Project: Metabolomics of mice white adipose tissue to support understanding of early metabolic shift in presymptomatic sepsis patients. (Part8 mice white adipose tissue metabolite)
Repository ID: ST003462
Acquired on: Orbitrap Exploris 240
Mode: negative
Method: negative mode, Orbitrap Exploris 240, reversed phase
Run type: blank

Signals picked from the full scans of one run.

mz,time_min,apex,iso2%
100.953,13.23,3.2e4,-
678.797,13.23,3.0e4,-
219.951,13.24,9.9e4,-
343.893,13.24,4.1e4,-
557.871,13.24,4.0e4,-
690.749,13.24,3.8e4,-
617.768,13.24,3.3e4,-
290.890,13.24,3.2e4,-
191.843,13.24,3.0e4,-
394.818,13.25,4.3e4,-
355.849,13.25,3.4e4,-
187.098,13.25,3.4e4,-
186.934,13.25,3.2e4,-
146.898,13.25,2.6e4,-
556.720,13.26,4.2e4,-
403.849,13.26,3.7e4,-
451.808,13.26,3.5e4,-
748.724,13.26,3.0e4,-
244.884,13.26,2.8e4,-
482.810,13.26,2.6e4,-
219.951,13.27,1.1e5,-
328.890,13.27,3.2e4,-
199.894,13.27,3.0e4,-
117.000,13.27,2.9e4,-
463.890,13.28,4.2e4,-
348.839,13.28,3.3e4,-
766.695,13.28,3.2e4,-
208.977,13.28,3.1e4,-
167.924,13.28,2.9e4,-
611.717,13.29,3.7e4,-
553.876,13.29,3.0e4,-
165.894,13.29,2.8e4,-
523.813,13.29,2.5e4,-
261.881,13.30,3.4e4,-
142.929,13.30,3.3e4,-
193.840,13.30,3.1e4,-
367.877,13.30,3.0e4,-
582.881,13.30,2.7e4,-
498.850,13.30,2.5e4,-
102.934,13.32,7.2e4,-
